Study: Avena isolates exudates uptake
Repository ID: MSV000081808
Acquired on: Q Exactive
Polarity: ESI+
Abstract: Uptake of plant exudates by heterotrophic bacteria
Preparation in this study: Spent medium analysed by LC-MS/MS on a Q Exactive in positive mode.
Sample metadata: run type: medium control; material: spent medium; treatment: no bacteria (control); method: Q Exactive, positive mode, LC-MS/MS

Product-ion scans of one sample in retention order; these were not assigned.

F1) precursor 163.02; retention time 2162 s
53.0781 | 23
59.9731 | 20
70.9382 | 21
104.0317 | 24
105.0344 | 191
121.0086 | 51
139.0188 | 105
163.0187 | 999

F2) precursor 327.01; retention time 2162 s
98.9850 | 999
103.8765 | 34
167.0464 | 35
174.9928 | 662
212.8789 | 35
251.0008 | 209

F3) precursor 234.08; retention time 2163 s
112.0741 | 225
128.9538 | 204
144.9935 | 743
179.1067 | 146
201.0780 | 99
234.0761 | 999

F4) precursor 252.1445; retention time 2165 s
69.0346 | 27
98.9850 | 604
104.1079 | 387
174.9927 | 33
209.8685 | 27
241.9884 | 52
252.1450 | 999

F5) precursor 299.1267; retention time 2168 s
57.0710 | 48
70.0813 | 31
130.9392 | 471
153.0142 | 84
187.0018 | 999
196.1094 | 42
196.7871 | 45
243.0642 | 173

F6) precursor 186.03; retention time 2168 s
88.0224 | 328
130.9395 | 53
163.0188 | 999
181.0294 | 969

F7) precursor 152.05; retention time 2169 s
58.0663 | 131
59.0740 | 164
105.0179 | 11
107.0860 | 16
152.0478 | 999

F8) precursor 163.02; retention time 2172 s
64.9026 | 23
86.9741 | 25
102.8553 | 23
105.0342 | 182
121.0082 | 38
130.0448 | 20
139.0188 | 108
163.0186 | 999

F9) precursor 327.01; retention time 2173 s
98.9849 | 999
174.9931 | 520
251.0010 | 160

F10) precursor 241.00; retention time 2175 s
53.9704 | 230
64.0798 | 237
112.9224 | 250
115.1451 | 305
213.9932 | 999
217.7569 | 253
223.9788 | 419

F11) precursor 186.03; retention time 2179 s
88.0224 | 321
130.9390 | 66
163.0186 | 999
181.0292 | 971

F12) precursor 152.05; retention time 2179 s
58.0662 | 132
59.0740 | 177
152.0478 | 999

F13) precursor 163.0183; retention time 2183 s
54.9037 | 21
105.0343 | 152
121.0082 | 94
124.0444 | 23
139.0187 | 88
148.0481 | 22
159.0089 | 20
163.0187 | 999

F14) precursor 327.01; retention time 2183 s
98.9850 | 999
159.9786 | 32
174.9925 | 479
251.0005 | 177

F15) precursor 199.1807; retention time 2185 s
69.0709 | 151
74.0975 | 999
95.0617 | 35
100.0765 | 422
111.1176 | 197
117.1035 | 37
154.1342 | 37
157.9750 | 31
175.9866 | 56
199.1813 | 771

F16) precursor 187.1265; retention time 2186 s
83.0863 | 186
88.0225 | 999
105.0488 | 40
130.9388 | 45
163.0185 | 267
181.0293 | 319
182.0331 | 46
187.1269 | 996

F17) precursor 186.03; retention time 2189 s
83.0866 | 38
88.0225 | 393
163.0188 | 999
181.0294 | 977

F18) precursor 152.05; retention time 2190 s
58.0663 | 134
59.0741 | 171
77.9516 | 13
152.0478 | 999

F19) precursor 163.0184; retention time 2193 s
105.0341 | 121
121.0084 | 94
128.0963 | 23
133.0782 | 26
139.0188 | 140
163.0188 | 999

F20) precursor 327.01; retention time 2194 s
98.9849 | 999
128.9545 | 44
174.9924 | 554
220.1822 | 36
251.0006 | 155

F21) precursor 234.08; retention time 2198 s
88.0224 | 99
89.8968 | 88
116.1565 | 105
128.9539 | 250
144.9935 | 885
230.7804 | 100
234.0770 | 999

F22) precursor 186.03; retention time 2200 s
83.0865 | 36
88.0225 | 448
105.0493 | 40
130.9388 | 44
163.0187 | 979
181.0293 | 999

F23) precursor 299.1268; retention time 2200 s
57.0712 | 38
130.9391 | 459
153.0140 | 82
169.8596 | 41
187.0017 | 999
243.0640 | 190

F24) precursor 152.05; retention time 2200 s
54.9537 | 10
58.0662 | 177
59.0740 | 155
80.0586 | 11
152.0478 | 999

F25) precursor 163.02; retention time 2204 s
105.0342 | 180
121.0085 | 43
139.0188 | 143
163.0188 | 999

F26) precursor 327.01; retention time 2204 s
98.9850 | 999
114.0644 | 31
174.9931 | 513
188.8515 | 32
212.8883 | 33
251.0014 | 164

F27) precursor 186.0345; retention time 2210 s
88.0225 | 457
130.9388 | 43
163.0188 | 870
181.0294 | 999
186.0359 | 32

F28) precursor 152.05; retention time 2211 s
58.0663 | 120
59.0741 | 162
63.0606 | 12
152.0479 | 999

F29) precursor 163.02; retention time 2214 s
105.0342 | 154
121.0086 | 57
139.0188 | 155
163.0188 | 999

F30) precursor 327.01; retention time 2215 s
98.9851 | 999
104.8543 | 41
119.1034 | 38
173.0610 | 37
174.9932 | 529
195.0520 | 40
200.2106 | 40
217.0299 | 44
251.0005 | 242

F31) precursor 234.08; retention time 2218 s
88.0226 | 154
96.9657 | 127
112.0744 | 166
128.9546 | 154
133.1281 | 135
137.0958 | 155
144.9933 | 935
179.1076 | 160
234.0761 | 999

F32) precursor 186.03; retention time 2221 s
83.0865 | 48
88.0225 | 472
130.9390 | 111
163.0187 | 855
181.0293 | 999

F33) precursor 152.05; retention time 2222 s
58.0664 | 131
59.0741 | 185
152.0479 | 999

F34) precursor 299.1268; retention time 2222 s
72.0712 | 33
130.9392 | 460
153.0141 | 57
187.0018 | 999
188.0054 | 40
243.0652 | 134
292.7255 | 32

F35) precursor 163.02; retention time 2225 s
56.9578 | 19
83.1083 | 22
105.0342 | 126
121.0080 | 30
139.0191 | 110
139.0437 | 28
163.0188 | 999

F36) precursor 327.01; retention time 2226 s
72.0506 | 37
76.9746 | 35
90.0593 | 35
96.0077 | 30
98.9851 | 999
174.9934 | 471
251.0010 | 163
300.2283 | 37
303.8484 | 35

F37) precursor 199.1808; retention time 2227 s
69.0709 | 133
74.0975 | 999
83.0863 | 34
100.0766 | 409
111.1176 | 142
175.9855 | 32
199.1815 | 727

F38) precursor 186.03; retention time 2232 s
65.9801 | 31
83.0865 | 41
88.0225 | 703
89.9456 | 34
130.9389 | 142
163.0188 | 983
169.0270 | 32
181.0294 | 999

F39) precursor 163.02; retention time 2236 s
60.0597 | 19
105.0343 | 230
121.0081 | 40
136.9497 | 25
139.0188 | 95
158.0057 | 24
163.0188 | 999

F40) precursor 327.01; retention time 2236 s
67.0915 | 56
77.8775 | 39
98.9850 | 999
110.0984 | 41
174.9929 | 629
182.1685 | 60
225.0994 | 52
251.0007 | 229

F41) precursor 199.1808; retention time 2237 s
69.0709 | 151
72.0454 | 34
74.0975 | 999
100.0765 | 296
111.1175 | 239
199.1816 | 748

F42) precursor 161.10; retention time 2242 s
119.0198 | 110
133.0649 | 104
161.0970 | 999

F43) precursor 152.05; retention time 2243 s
58.0663 | 130
59.0741 | 189
130.8774 | 15
131.0508 | 14
152.0478 | 999

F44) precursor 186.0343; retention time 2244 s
61.0452 | 36
83.0865 | 106
88.0224 | 858
130.9390 | 198
143.1286 | 42
163.0186 | 911
181.0294 | 999

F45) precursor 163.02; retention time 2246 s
65.0695 | 22
105.0344 | 128
121.0083 | 55
139.0188 | 132
163.0188 | 999

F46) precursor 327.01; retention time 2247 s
89.9581 | 36
98.9849 | 999
116.0728 | 45
174.9925 | 621
211.1176 | 37
212.8701 | 37
223.7727 | 40
251.0007 | 260
316.0414 | 41

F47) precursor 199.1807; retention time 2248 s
69.0708 | 160
74.0974 | 999
83.0861 | 33
100.0765 | 328
111.1179 | 233
199.1817 | 635

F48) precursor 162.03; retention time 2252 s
105.0340 | 999
121.0087 | 616
133.0654 | 849
139.0186 | 805

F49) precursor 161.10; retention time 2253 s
54.9436 | 44
86.0270 | 47
119.0196 | 201
133.0656 | 95
137.0302 | 52
161.0968 | 999

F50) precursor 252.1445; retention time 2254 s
69.0348 | 35
98.9852 | 646
104.1080 | 435
132.1024 | 57
163.8768 | 37
176.9902 | 64
252.1441 | 999

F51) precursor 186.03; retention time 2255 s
83.0864 | 78
88.0225 | 999
130.9393 | 69
159.0811 | 49
161.0243 | 50
163.0187 | 786
181.0297 | 732

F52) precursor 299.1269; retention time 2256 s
70.0089 | 30
130.9392 | 456
153.0141 | 70
183.1250 | 32
187.0019 | 999
243.0647 | 178

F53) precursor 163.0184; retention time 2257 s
105.0340 | 158
121.0082 | 82
139.0189 | 98
163.0187 | 999

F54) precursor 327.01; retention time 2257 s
53.0039 | 36
98.9851 | 999
121.9197 | 45
174.9929 | 573
187.7808 | 41
191.0638 | 39
201.0624 | 36
218.8062 | 40
251.0010 | 221

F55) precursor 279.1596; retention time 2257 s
57.0709 | 74
115.8928 | 32
149.0239 | 999
167.0345 | 146

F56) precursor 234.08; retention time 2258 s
56.0115 | 88
60.0635 | 80
88.0225 | 123
112.0740 | 145
121.1395 | 112
128.9541 | 233
144.9935 | 660
179.1079 | 176
200.9758 | 114
211.0342 | 136
212.8813 | 174
234.0773 | 999

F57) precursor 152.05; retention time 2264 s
58.0662 | 149
59.0741 | 204
149.9126 | 16
152.0478 | 999

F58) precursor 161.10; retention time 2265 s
85.9074 | 75
119.0196 | 277
133.0657 | 146
137.0311 | 65
161.0968 | 999

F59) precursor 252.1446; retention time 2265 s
98.9850 | 577
104.1078 | 371
186.1527 | 37
215.0221 | 36
252.1441 | 999

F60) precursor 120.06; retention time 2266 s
61.9663 | 30
62.0270 | 26
65.0396 | 30
79.8788 | 31
91.0552 | 84
120.0563 | 999

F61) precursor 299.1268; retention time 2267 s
57.0711 | 40
130.9389 | 376
152.9418 | 30
153.0136 | 37
187.0016 | 999
201.7639 | 32
243.0654 | 120

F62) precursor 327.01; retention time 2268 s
98.9851 | 999
128.1234 | 40
174.9928 | 514
192.0608 | 42
240.9244 | 44
251.0007 | 154

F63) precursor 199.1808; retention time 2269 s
69.0709 | 219
74.0975 | 999
95.0611 | 32
100.0764 | 396
111.1180 | 215
199.1817 | 693

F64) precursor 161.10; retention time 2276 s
119.0195 | 128
120.0220 | 69
133.0657 | 94
161.0968 | 999

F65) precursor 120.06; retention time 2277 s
65.0396 | 43
72.9340 | 42
91.0552 | 108
120.0563 | 999

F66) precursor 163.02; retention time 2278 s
60.9109 | 17
80.8814 | 21
101.9402 | 23
105.0342 | 165
108.0199 | 19
121.0083 | 46
136.9897 | 25
139.0190 | 94
163.0187 | 999

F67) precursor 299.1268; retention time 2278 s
54.0129 | 31
57.0711 | 39
67.0397 | 31
89.0694 | 31
130.9390 | 480
153.0140 | 61
187.0019 | 999
190.7805 | 32
243.0643 | 226

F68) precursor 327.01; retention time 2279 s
98.9850 | 999
174.9926 | 400
251.0014 | 176

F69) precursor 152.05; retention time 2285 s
58.0663 | 150
59.0741 | 171
128.8590 | 16
152.0478 | 999

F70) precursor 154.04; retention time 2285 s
58.0664 | 211
59.0741 | 253
131.9621 | 570
149.9726 | 999

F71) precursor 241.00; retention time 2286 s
139.9806 | 415
212.8999 | 464
213.9930 | 939
223.9789 | 542
232.0036 | 999

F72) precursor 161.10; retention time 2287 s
61.0139 | 68
119.0194 | 145
119.1020 | 61
133.0654 | 229
161.0963 | 999

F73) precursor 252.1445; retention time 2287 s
59.0504 | 31
66.0636 | 30
98.9851 | 632
104.1079 | 395
252.1443 | 999

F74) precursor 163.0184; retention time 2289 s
50.9719 | 19
66.9059 | 19
73.9483 | 19
97.0081 | 20
105.0342 | 169
121.0083 | 83
121.0173 | 26
139.0189 | 101
140.0559 | 20
163.0187 | 999

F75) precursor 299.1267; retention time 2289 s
75.9563 | 33
81.0618 | 31
85.9990 | 30
130.9391 | 476
153.0139 | 65
187.0020 | 999
243.0651 | 124

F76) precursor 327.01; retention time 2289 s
98.9850 | 999
142.1013 | 36
151.0066 | 35
165.1840 | 37
174.9927 | 517
234.7979 | 41
251.0016 | 248

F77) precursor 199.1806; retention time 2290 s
69.0708 | 133
74.0974 | 999
83.0865 | 40
100.0764 | 278
111.1177 | 179
199.1815 | 911

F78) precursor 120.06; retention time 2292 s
56.0823 | 28
91.0551 | 178
92.0504 | 38
120.0564 | 999

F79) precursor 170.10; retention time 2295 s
72.0454 | 158
83.0866 | 22
89.0718 | 312
170.0971 | 999

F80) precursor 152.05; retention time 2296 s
58.0662 | 103
58.9200 | 14
59.0740 | 173
115.9429 | 15
152.0479 | 999

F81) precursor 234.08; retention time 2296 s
88.0224 | 330
128.9545 | 841
144.9937 | 999
162.1084 | 184
179.1073 | 257
231.2161 | 168

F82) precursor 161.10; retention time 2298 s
52.2485 | 38
54.2868 | 41
61.2070 | 40
67.6339 | 43
69.6553 | 46
80.8141 | 48
119.0196 | 247
133.0654 | 108
161.0968 | 999

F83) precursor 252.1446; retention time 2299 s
98.9851 | 655
104.1076 | 442
132.1023 | 60
241.9884 | 46
252.1437 | 999

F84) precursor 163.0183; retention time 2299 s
59.0885 | 18
72.0456 | 24
89.9037 | 21
105.0344 | 128
118.1438 | 19
121.0085 | 39
139.0188 | 91
163.0188 | 999

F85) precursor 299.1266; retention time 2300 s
57.0711 | 49
130.9392 | 449
145.9946 | 46
153.0141 | 62
173.2058 | 32
187.0017 | 999
243.0637 | 176
284.0644 | 32

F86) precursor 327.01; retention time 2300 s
98.9850 | 999
174.9929 | 394
251.0002 | 237
319.2040 | 38

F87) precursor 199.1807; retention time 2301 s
69.0709 | 121
74.0975 | 999
83.0866 | 32
100.0765 | 364
111.1173 | 178
199.1814 | 681

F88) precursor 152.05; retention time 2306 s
58.0662 | 123
59.0741 | 199
111.0449 | 16
148.8779 | 18
152.0478 | 999

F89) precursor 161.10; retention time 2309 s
62.0665 | 38
119.0197 | 118
133.0657 | 72
161.0969 | 999

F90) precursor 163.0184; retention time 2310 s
86.9976 | 19
105.0344 | 139
121.0085 | 40
139.0188 | 107
163.0188 | 999

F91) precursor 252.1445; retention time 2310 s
58.9945 | 29
91.8708 | 36
98.9850 | 567
104.1080 | 337
129.1594 | 32
132.1021 | 49
241.9870 | 41
252.1439 | 999
